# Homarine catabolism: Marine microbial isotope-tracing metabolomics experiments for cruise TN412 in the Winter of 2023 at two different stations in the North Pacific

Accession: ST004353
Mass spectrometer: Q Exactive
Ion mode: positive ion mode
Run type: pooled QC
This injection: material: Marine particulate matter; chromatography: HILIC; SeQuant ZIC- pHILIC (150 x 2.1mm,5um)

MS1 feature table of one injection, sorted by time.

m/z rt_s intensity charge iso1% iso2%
200.951 1427 2.4e5 - - -
100.979 1427 7.1e4 - - -
300.922 1427 5.7e4 - - -
77.039 1428 1.7e5 - - -
96.024 1429 1.3e5 - - -
214.940 1429 1.2e5 - - -
340.891 1431 2.4e4 - - -
218.949 1432 1.4e5 - - -
280.911 1432 1.2e5 - - -
266.923 1432 6.7e4 - - -
306.915 1432 5.4e4 - - -
284.921 1432 3.7e4 - - -
240.943 1433 1.4e5 - - -
127.076 1433 4.2e4 - - -
264.934 1433 2.7e4 - - -
280.936 1434 6.6e4 - - -
259.148 1435 1.2e5 - - -
142.948 1435 2.9e4 - - -
71.050 1436 2.6e4 - - -
184.961 1437 5.4e4 - - -
164.930 1437 3.7e4 - - -
240.931 1437 3.2e4 - - -
186.912 1437 3.1e4 - - -
129.128 1437 2.5e4 - - -
306.903 1438 3.6e4 - - -
195.088 1438 3.4e4 - - -
478.827 1438 2.7e4 - - -
105.045 1439 8.2e4 - - -
346.883 1441 3.4e4 - - -
398.866 1441 3.2e4 - - -
157.086 1441 2.4e4 - - -
372.887 1441 2.4e4 - - -
167.107 1441 4.2e4 - - -
412.854 1441 2.4e4 - - -
85.077 1443 2.3e5 - - -
378.905 1443 5.2e4 - - -
356.897 1443 4.1e4 - - -
151.112 1443 3.9e4 - - -
358.880 1443 3.3e4 - - -
185.154 1443 2.6e4 - - -
102.092 1444 2.3e5 - - -
206.943 1444 1.5e5 - - -
250.933 1444 5.3e4 - - -
418.872 1444 3.5e4 - - -
272.915 1444 3.2e4 - - -
414.850 1444 2.9e4 - - -
217.180 1444 2.3e4 - - -
506.852 1444 2.3e4 - - -
149.060 1445 4.1e4 - - -
171.102 1445 3.3e4 - - -
546.794 1445 3.0e4 - - -
438.859 1445 3.0e4 - - -
440.880 1445 2.5e4 - - -
233.122 1445 2.3e4 - - -
111.117 1446 4.3e4 - - -
352.900 1446 3.4e4 - - -
505.817 1446 2.5e4 - - -
142.996 1447 5.7e4 - - -
444.852 1447 5.0e4 - - -
570.804 1447 3.4e4 - - -
440.829 1447 2.9e4 - - -
242.914 1447 2.6e4 - - -
174.113 1447 2.3e4 - - -
226.053 1448 7.2e4 - - -
135.102 1448 6.1e4 - - -
89.072 1448 4.9e4 - - -
123.056 1448 4.5e4 - - -
531.817 1448 4.2e4 - - -
304.248 1448 3.0e4 - - -
517.818 1448 2.9e4 - - -
183.102 1448 2.8e4 - - -
211.062 1448 2.7e4 - - -
159.022 1448 2.6e4 - - -
220.957 1448 2.6e4 - - -
112.062 1449 8.2e4 - - -
116.071 1449 5.5e4 - - -
141.091 1449 4.5e4 - - -
509.834 1449 4.2e4 - - -
615.798 1449 3.9e4 - - -
484.844 1449 3.7e4 - - -
551.813 1449 3.7e4 - - -
487.840 1449 3.6e4 - - -
477.838 1449 2.8e4 - - -
550.815 1449 2.3e4 - - -
562.815 1450 3.4e4 - - -
467.843 1450 3.3e4 - - -
248.051 1450 2.8e4 - - -
151.097 1450 2.7e4 - - -
91.051 1450 2.5e4 - - -
508.825 1450 2.5e4 - - -
117.091 1450 2.4e4 - - -
246.936 1450 2.4e4 - - -
96.056 1451 3.2e4 - - -
113.060 1451 3.2e4 - - -
109.076 1451 2.6e4 - - -
114.067 1452 4.2e4 - - -
109.102 1452 4.2e4 - - -
85.040 1452 3.1e4 - - -
94.046 1452 3.1e4 - - -
185.117 1452 3.0e4 - - -
126.066 1452 2.6e4 - - -
115.095 1453 6.3e4 - - -
498.830 1453 5.1e4 - - -
582.827 1453 3.7e4 - - -
136.076 1453 2.8e4 - - -
108.045 1453 2.7e4 - - -
604.808 1454 4.1e4 - - -
213.278 1454 4.0e4 - - -
540.836 1454 3.8e4 - - -
111.081 1454 3.7e4 - - -
89.060 1454 3.3e4 - - -
139.075 1454 3.2e4 - - -
111.040 1454 2.8e4 - - -
86.084 1454 2.5e4 - - -
79.022 1454 2.5e4 - - -
77.039 1454 2.2e5 - - -
100.979 1454 6.5e4 - - -
216.095 1455 2.0e5 - - -
217.089 1455 2.0e5 - - -
91.055 1455 7.8e4 - - -
142.004 1455 7.8e4 - - -
118.123 1455 4.3e4 - - -
199.180 1455 3.9e4 - - -
72.045 1455 3.8e4 - - -
162.929 1456 2.3e5 - - -
137.082 1456 3.6e4 - - -
81.071 1456 3.4e4 - - -
116.082 1456 3.1e4 - - -
103.087 1457 2.2e5 - - -
102.055 1457 3.8e4 - - -
119.082 1458 2.4e5 - - -
210.058 1458 1.8e5 - - -
95.019 1458 1.0e5 - - -
73.065 1458 8.2e4 - - -
162.954 1458 8.0e4 - - -
215.164 1458 5.5e4 - - -
100.076 1459 2.3e5 - - -
129.335 1459 1.1e5 - - -
113.071 1459 8.3e4 - - -
101.071 1460 2.3e5 - - -
286.928 1460 1.7e5 - - -
124.087 1460 1.2e5 - - -
87.056 1460 1.1e5 - - -
186.944 1460 9.4e4 - - -
80.050 1460 8.9e4 - - -
61.048 1460 8.5e4 - - -
76.040 1460 7.3e4 - - -
226.936 1461 1.1e5 - - -
119.069 1462 2.4e5 - - -
212.033 1462 1.5e5 - - -
144.927 1462 1.4e5 - - -
312.907 1463 1.3e5 - - -
518.367 1464 1.8e5 - - -
374.858 1464 1.1e5 - - -
72.081 1464 2.2e5 - - -
129.335 1464 2.2e5 - - -
268.893 1465 2.0e5 - - -
219.047 1465 1.3e5 - - -
96.053 1465 1.2e5 - - -
186.956 1465 1.1e5 - - -
233.112 1466 1.7e5 - - -
169.980 1466 1.2e5 - - -
507.376 1470 1.9e5 - - -
761.796 1471 2.0e5 - - -
834.286 1471 2.0e5 - - -
128.845 1471 1.9e5 - - -
160.023 1471 1.8e5 - - -
292.921 1471 1.4e5 - - -
159.030 1472 2.0e5 - - -
793.767 1472 2.0e5 - - -
582.841 1472 1.8e5 - - -
538.376 1474 1.8e5 - - -
128.817 1474 1.4e5 - - -
815.749 1477 2.2e5 - - -
498.358 1477 1.8e5 - - -
554.815 1478 2.3e5 - - -
540.848 1478 1.5e5 - - -
215.088 1482 2.1e5 - - -
637.796 1483 2.4e5 - - -
157.084 1485 1.8e5 - - -
870.702 1486 2.2e5 - - -
102.975 1486 2.1e5 - - -
105.988 1488 2.2e5 - - -
886.766 1489 2.4e5 - - -
498.358 1489 1.5e5 - - -
251.944 1490 1.7e5 - - -
359.922 1495 2.1e5 - - -
77.039 1497 1.7e5 - - -
